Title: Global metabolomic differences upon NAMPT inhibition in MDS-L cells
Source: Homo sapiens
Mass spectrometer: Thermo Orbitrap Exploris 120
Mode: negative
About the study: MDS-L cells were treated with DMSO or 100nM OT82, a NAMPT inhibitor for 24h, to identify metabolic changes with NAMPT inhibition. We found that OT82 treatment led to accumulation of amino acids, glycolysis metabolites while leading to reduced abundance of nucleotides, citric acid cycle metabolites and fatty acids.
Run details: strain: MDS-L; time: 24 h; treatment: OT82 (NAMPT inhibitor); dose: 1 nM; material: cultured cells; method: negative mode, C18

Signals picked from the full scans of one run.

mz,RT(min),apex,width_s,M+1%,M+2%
112.986,0.07,9.7e4,2,-,-
124.040,0.07,7.4e4,2,-,-
132.924,0.09,5.8e4,29,-,-
112.986,0.10,9.2e4,4,-,-
121.030,0.11,1.0e5,5,-,-
124.040,0.12,7.7e4,6,-,-
112.986,0.15,1.0e5,6,-,-
127.040,0.17,3.6e4,24,-,-
94.030,0.17,3.1e4,5,-,-
109.041,0.17,7.2e4,2,-,-
97.041,0.18,1.1e5,1,-,-
120.032,0.19,9.0e4,2,-,-
97.041,0.21,1.0e5,2,7,-
121.030,0.23,1.0e5,3,-,-
120.032,0.23,8.3e4,2,-,-
109.041,0.24,6.8e4,2,-,-
94.030,0.24,2.8e4,5,-,-
188.972,0.24,1.3e5,27,-,-
121.030,0.24,9.9e4,2,-,-
87.009,0.24,8.7e4,17,-,-
97.041,0.25,1.1e5,4,-,-
124.040,0.25,8.8e4,4,-,-
203.023,0.27,6.2e4,18,-,-
97.041,0.29,1.0e5,2,-,-
109.041,0.29,7.2e4,5,-,-
112.986,0.30,1.1e5,15,-,-
113.024,0.30,6.8e4,16,-,-
121.030,0.31,1.1e5,8,-,-
124.040,0.31,7.4e4,2,10,-
97.041,0.32,1.1e5,4,-,-
94.030,0.32,3.2e4,3,-,-
120.032,0.32,9.1e4,6,-,-
116.973,0.33,9.8e4,9,-,-
118.016,0.37,2.9e4,5,-,-
126.905,0.38,8.8e4,8,-,-
162.056,0.38,3.5e4,33,-,-
116.035,0.39,8.7e4,21,-,-
85.004,0.40,1.0e5,1,-,-
121.030,0.41,1.0e5,4,-,-
94.030,0.41,3.0e4,5,-,-
124.040,0.42,7.9e4,5,-,-
99.020,0.42,7.2e4,26,-,-
146.963,0.43,2.9e4,8,-,-
97.041,0.43,1.1e5,5,-,-
114.934,0.43,8.1e4,18,-,-
118.016,0.44,2.9e4,2,-,-
116.973,0.46,9.7e4,4,-,-
177.968,0.48,1.0e5,9,-,-
109.041,0.48,6.1e4,2,-,-
112.986,0.50,9.7e4,4,-,-
97.041,0.52,1.1e5,8,-,-
78.959,0.52,1.3e5,1,-,-
121.030,0.52,9.8e4,4,-,-
527.970,0.53,4.3e4,2,-,-
621.929,0.53,2.9e4,2,-,-
342.044,0.53,5.2e4,3,-,-
238.913,0.53,4.7e4,3,-,-
562.906,0.53,3.4e4,2,-,-
360.971,0.53,3.4e4,3,-,-
316.890,0.53,2.8e4,2,-,-
325.065,0.54,8.0e4,3,-,-
655.109,0.54,3.4e4,1,-,-
504.943,0.54,3.3e4,2,-,-
301.475,0.54,3.2e4,3,-,-
633.127,0.54,1.2e5,2,27,-
124.040,0.54,8.2e4,7,-,-
287.982,0.54,7.9e4,1,-,-
587.030,0.54,4.6e4,2,-,-
191.020,0.55,3.8e5,1,-,-
232.939,0.55,2.1e5,1,-,-
403.008,0.55,1.6e5,1,-,-
216.854,0.55,1.4e5,2,-,-
121.030,0.55,1.2e5,2,-,-
126.905,0.55,9.7e4,7,-,-
281.448,0.55,7.8e4,4,-,-
419.988,0.55,6.5e4,2,-,-
274.966,0.55,5.4e4,1,-,-
316.060,0.55,4.5e4,2,-,-
628.056,0.55,3.7e4,1,-,-
145.051,0.55,3.7e4,3,-,-
334.026,0.55,3.6e4,2,-,-
246.955,0.55,3.3e4,1,-,-
289.961,0.55,3.2e4,1,-,-
270.932,0.55,4.1e5,1,-,-
268.916,0.55,2.5e5,1,-,-
118.016,0.55,2.9e4,5,-,-
401.051,0.56,2.1e5,3,-,-
164.957,0.56,1.6e5,1,-,-
213.908,0.56,1.4e5,1,-,-
212.910,0.56,1.1e5,1,-,-
240.943,0.56,9.5e4,1,-,-
115.040,0.56,9.5e4,12,-,-
336.887,0.56,7.8e4,1,-,-
475.097,0.56,3.3e4,2,-,-
98.974,0.56,3.2e5,1,-,-
178.973,0.56,2.8e5,2,-,-
194.901,0.56,2.7e5,4,-,-
254.959,0.56,2.6e5,2,-,-
194.928,0.56,2.5e5,1,-,-
418.030,0.56,2.4e5,2,-,-
266.958,0.56,1.2e5,2,-,-
434.864,0.56,9.5e4,2,-,-
180.900,0.56,9.4e4,2,-,-
236.948,0.56,9.1e4,1,-,-
216.919,0.56,8.0e4,2,-,-
175.947,0.56,2.8e4,1,-,-
86.025,0.56,1.7e5,2,-,-
85.004,0.56,1.5e5,12,-,-
744.760,0.56,7.5e4,1,-,-
274.904,0.56,7.2e4,1,-,-
312.860,0.56,6.3e4,1,-,-
646.783,0.56,5.3e4,1,-,-
294.872,0.56,4.8e4,2,-,-
323.029,0.56,4.3e4,2,-,-
667.064,0.56,3.9e4,2,-,-
608.079,0.56,3.9e4,2,-,-
68.002,0.56,3.9e4,1,-,-
612.148,0.57,2.7e5,6,-,-
178.884,0.57,2.5e5,4,-,-
290.965,0.57,7.4e4,2,-,-
450.829,0.57,5.9e4,1,-,-
728.794,0.57,5.0e4,1,-,-
532.829,0.57,4.5e4,1,-,-
135.895,0.57,2.8e5,4,-,-
268.974,0.57,2.6e5,4,-,-
418.039,0.57,1.6e5,4,-,-
230.530,0.57,1.6e5,4,-,-
269.436,0.57,1.5e5,4,-,-
132.900,0.57,1.3e5,3,-,-
414.886,0.57,9.4e4,1,-,-
462.067,0.57,8.7e4,1,-,-
113.024,0.57,8.1e4,2,-,-
168.981,0.57,5.7e4,1,-,-
610.799,0.57,5.2e4,1,-,-
93.021,0.58,1.3e5,5,-,-
316.910,0.58,6.4e4,2,-,-
613.140,0.58,2.3e5,4,-,-
272.018,0.58,2.1e5,4,-,-
486.919,0.58,1.2e5,3,-,-
137.892,0.58,8.6e4,2,-,-
448.815,0.58,8.5e4,1,-,-
566.051,0.59,2.3e5,4,-,-
512.823,0.59,2.2e5,4,-,-
212.981,0.59,2.2e5,3,-,-
388.944,0.59,1.8e5,4,-,-
260.026,0.59,1.3e5,2,-,-
454.976,0.59,1.3e5,4,-,-
288.448,0.59,9.8e4,3,-,-
710.124,0.59,9.4e4,2,-,-
580.938,0.59,9.1e4,2,-,-
402.011,0.59,3.7e5,4,-,-
163.840,0.59,2.3e5,2,-,-
98.966,0.59,1.2e5,4,-,-
333.029,0.59,1.2e5,4,-,-
481.977,0.60,3.1e5,3,-,-
88.040,0.60,2.4e5,3,-,-
189.041,0.60,1.9e5,4,-,-
142.975,0.60,1.9e5,4,-,-
170.046,0.60,1.5e5,3,-,-
368.999,0.60,1.4e5,4,-,-
205.035,0.60,1.3e5,2,-,-
339.992,0.60,8.5e4,3,-,-
709.122,0.60,2.9e5,4,-,-
706.813,0.60,2.5e5,3,-,-
156.030,0.60,2.0e5,4,-,-
242.080,0.60,2.0e5,2,-,-
201.071,0.60,1.8e5,4,-,-
428.856,0.60,1.5e5,3,-,-
684.831,0.61,3.8e5,3,-,-
392.904,0.61,1.4e5,3,-,-
98.956,0.61,4.0e5,4,-,-
608.836,0.61,3.9e5,4,-,-
387.010,0.61,3.5e5,4,-,-
302.534,0.61,3.3e5,1,-,-
288.778,0.61,2.4e5,4,-,-
629.896,0.61,2.2e5,2,-,-
196.933,0.61,1.8e5,3,-,-
464.937,0.61,1.7e5,2,-,-
425.081,0.61,3.9e5,2,-,-
417.021,0.61,2.4e5,2,-,-
603.965,0.61,2.2e5,2,-,-
230.991,0.61,2.2e5,4,-,-
642.774,0.61,1.6e5,4,-,-
280.949,0.62,3.5e5,3,-,-
254.913,0.62,3.4e5,3,-,-
769.920,0.62,3.4e5,2,-,-
334.880,0.62,2.2e5,3,-,-
175.025,0.62,1.4e5,4,-,-
544.797,0.62,1.4e5,3,-,-
236.903,0.62,1.3e5,2,-,-
333.059,0.62,3.8e5,4,-,-
280.450,0.62,3.6e5,2,-,-
433.942,0.62,3.0e5,3,-,-
313.044,0.62,2.1e5,3,-,-
173.010,0.62,1.6e5,4,-,-
131.035,0.62,1.4e5,4,-,-
290.775,0.62,1.3e5,3,-,-
820.755,0.62,1.3e5,3,-,-
111.009,0.63,3.9e5,2,-,-
129.019,0.63,3.0e5,4,-,-
227.838,0.63,2.1e5,2,-,-
80.963,0.63,2.1e5,4,-,-
269.987,0.63,1.9e5,4,-,-
229.012,0.63,1.6e5,3,-,-
163.025,0.63,1.5e5,4,-,-
312.860,0.63,1.3e5,2,-,-
88.988,0.63,4.0e5,3,-,-
189.864,0.63,4.0e5,1,-,-
188.866,0.63,3.6e5,1,-,-
296.895,0.63,3.6e5,1,-,-
220.032,0.63,3.5e5,1,-,-
197.022,0.63,2.3e5,2,-,-
245.043,0.63,2.1e5,3,-,-
102.056,0.63,2.0e5,1,-,-
167.834,0.64,2.9e5,1,-,-
145.051,0.64,1.5e5,2,-,-
138.915,0.64,4.1e5,1,-,-
164.838,0.64,2.5e5,1,-,-
674.551,0.65,3.8e5,1,-,-
708.523,0.65,2.7e5,1,-,-
397.730,0.65,2.7e5,1,-,-
238.863,0.65,2.6e5,2,-,-
542.627,0.65,3.9e5,1,-,-
747.479,0.65,3.8e5,1,-,-
758.493,0.65,3.5e5,1,-,-
764.446,0.65,3.9e5,1,-,-
450.710,0.66,3.6e5,1,-,-
145.062,0.66,3.0e5,2,-,-
312.885,0.67,4.0e5,1,-,-
186.957,0.67,3.9e5,2,-,-
320.935,0.67,3.3e5,2,-,-
438.911,0.68,3.3e5,6,-,-
466.862,0.68,2.9e5,2,-,-
262.976,0.68,2.4e5,3,-,-
426.982,0.68,4.1e5,2,-,-
556.915,0.68,3.1e5,3,-,-
482.875,0.68,3.0e5,6,-,-
476.909,0.68,2.9e5,3,-,-
558.912,0.68,2.4e5,3,-,-
540.834,0.68,2.1e5,2,-,-
424.916,0.69,3.9e5,5,-,-
710.892,0.69,3.9e5,2,-,-
508.985,0.69,3.8e5,2,-,-
700.864,0.69,3.7e5,2,-,-
418.933,0.69,3.7e5,2,-,-
562.881,0.69,3.6e5,4,-,-
806.911,0.69,3.6e5,4,-,-
246.895,0.69,3.6e5,4,-,-
130.944,0.69,3.3e5,2,-,-
506.920,0.69,3.3e5,3,-,-
654.847,0.69,3.3e5,2,-,-
662.963,0.69,3.1e5,3,-,-
254.944,0.69,2.9e5,2,-,-
548.865,0.69,2.8e5,2,-,-
564.896,0.69,2.7e5,3,-,-
504.902,0.69,2.7e5,4,-,-
410.901,0.69,2.5e5,4,-,-
714.885,0.69,2.5e5,2,-,-
186.939,0.69,2.4e5,5,-,-
642.822,0.69,2.3e5,2,-,-
736.851,0.69,2.2e5,4,-,-
782.867,0.69,2.2e5,3,-,-
794.891,0.69,2.2e5,4,-,-
646.899,0.69,2.1e5,2,-,-
500.936,0.69,1.8e5,6,-,-
600.921,0.69,4.1e5,4,-,-
734.937,0.69,3.8e5,3,-,-
336.930,0.69,3.7e5,3,-,-
380.953,0.69,3.5e5,7,-,-
506.901,0.69,3.5e5,5,-,-
299.099,0.69,3.0e5,1,-,-
712.889,0.69,3.0e5,2,-,-
734.853,0.69,2.9e5,2,-,-
784.863,0.69,2.8e5,4,-,-
808.908,0.69,2.6e5,3,-,-
578.873,0.69,2.6e5,4,-,-
644.884,0.69,2.2e5,3,-,-
284.916,0.69,2.1e5,5,-,-
586.904,0.69,2.1e5,4,-,-
564.879,0.69,2.0e5,5,-,-
736.934,0.69,1.9e5,1,-,-
726.905,0.70,4.0e5,5,-,-
654.931,0.70,3.7e5,3,-,-
750.950,0.70,3.1e5,5,-,-
816.940,0.70,3.1e5,1,-,-
602.917,0.70,3.0e5,5,-,-
306.956,0.70,2.9e5,6,-,-
668.929,0.70,2.9e5,5,-,-
457.018,0.70,2.9e5,9,-,-
500.953,0.70,2.8e5,6,-,-
462.938,0.70,2.6e5,5,-,-
726.822,0.70,2.5e5,3,-,-
394.888,0.70,2.4e5,2,-,-
646.862,0.70,2.3e5,4,-,-
654.913,0.70,1.6e5,3,-,-
692.973,0.70,3.8e5,2,-,-
129.006,0.70,2.3e5,8,-,-
586.860,0.70,2.2e5,4,-,-
588.923,0.70,2.1e5,3,-,-
658.880,0.70,2.0e5,2,-,-
664.874,0.70,1.9e5,4,-,-
438.893,0.70,1.8e5,5,-,-
424.898,0.70,4.0e5,5,-,-
668.863,0.70,3.6e5,4,-,-
644.819,0.70,2.4e5,5,-,-
610.949,0.70,2.3e5,3,-,-
482.856,0.70,1.9e5,3,-,-
404.971,0.71,3.8e5,5,-,-
594.892,0.71,3.8e5,5,-,-
572.910,0.71,3.4e5,5,-,-
678.975,0.71,3.4e5,2,-,-
588.903,0.71,3.4e5,4,-,-
748.870,0.71,3.3e5,4,-,-
830.956,0.71,3.1e5,3,-,-
602.899,0.71,3.1e5,5,-,-
692.908,0.71,2.8e5,5,-,-
691.997,0.71,2.8e5,6,-,-
830.873,0.71,2.7e5,4,-,-
596.888,0.71,2.6e5,4,-,-
840.901,0.71,2.6e5,5,-,-
692.953,0.71,2.3e5,5,-,-
505.944,0.71,2.0e5,5,-,-
750.867,0.71,2.0e5,4,-,-
356.890,0.71,1.9e5,5,-,-
448.940,0.71,1.8e5,5,-,-
572.844,0.71,1.5e5,2,-,-
666.866,0.71,3.9e5,5,-,-
124.002,0.71,3.8e5,12,-,-
854.917,0.71,3.1e5,5,-,-
816.856,0.71,2.5e5,5,-,-
520.915,0.71,2.5e5,5,-,-
520.897,0.71,2.5e5,4,-,-
283.961,0.71,2.2e5,5,-,-
660.858,0.71,2.2e5,2,-,-
750.847,0.71,1.7e5,3,-,-
93.021,0.71,1.4e5,2,-,-
601.900,0.71,1.4e5,3,-,-
856.915,0.71,1.2e5,4,-,-
74.962,0.72,3.8e5,5,-,-
462.956,0.72,3.3e5,6,-,-
678.891,0.72,2.9e5,4,-,-
342.979,0.72,2.4e5,5,-,-
706.885,0.72,2.0e5,5,-,-
171.006,0.72,1.9e5,2,-,-
724.826,0.72,1.8e5,2,-,-
758.898,0.72,3.7e5,5,-,-
378.930,0.72,2.9e5,4,-,-
626.962,0.72,2.8e5,5,-,-
283.979,0.72,2.1e5,6,-,-
798.045,0.72,1.8e5,2,-,-
388.958,0.73,3.5e5,5,-,-
566.980,0.73,1.9e5,5,-,-
156.965,0.73,1.7e5,4,-,-
529.970,0.73,1.3e5,2,-,-
609.909,0.74,2.3e5,2,-,-
486.974,0.74,1.8e5,4,-,-
806.829,0.74,1.5e5,2,-,-
470.943,0.74,1.5e5,2,-,-
380.935,0.74,4.0e5,6,-,-
584.863,0.74,3.3e5,4,-,-
670.906,0.74,2.7e5,4,-,-
298.924,0.74,2.2e5,4,-,-
667.866,0.74,2.2e5,2,-,-
484.920,0.74,1.6e5,4,-,-
658.880,0.74,1.5e5,2,-,-
725.864,0.74,1.4e5,2,-,-
667.950,0.74,1.4e5,2,-,-
386.943,0.74,3.9e5,4,-,-
536.933,0.74,3.6e5,6,-,-
238.968,0.74,3.1e5,5,-,-
296.927,0.74,2.6e5,5,-,-
936.920,0.74,2.3e5,5,-,-
380.927,0.74,2.0e5,4,-,-
624.882,0.74,1.6e5,3,-,-
749.869,0.74,1.3e5,1,-,-
611.974,0.74,1.3e5,3,-,-
661.932,0.74,1.3e5,2,-,-
626.864,0.74,1.2e5,2,-,-
308.953,0.74,9.7e4,2,-,-
700.940,0.75,3.9e5,6,33,-
484.978,0.75,3.9e5,6,-,-
618.937,0.75,3.8e5,6,-,-
566.923,0.75,2.1e5,5,-,-
648.926,0.75,1.9e5,5,-,-
691.912,0.75,1.8e5,2,-,-
444.901,0.75,1.8e5,3,-,-
840.984,0.75,1.5e5,2,-,-
649.910,0.75,1.3e5,1,-,-
459.089,0.75,1.3e5,3,-,-
604.921,0.75,1.3e5,2,-,-
461.962,0.75,1.3e5,3,-,-
254.944,0.75,1.0e5,2,-,-
322.968,0.75,3.1e5,5,-,-
610.905,0.75,3.0e5,5,-,-
454.930,0.75,2.4e5,5,-,-
470.962,0.75,2.3e5,5,-,-
372.927,0.75,1.9e5,3,-,-
650.908,0.75,1.7e5,2,-,-
611.992,0.75,1.6e5,2,-,-
552.946,0.75,1.5e5,2,-,-
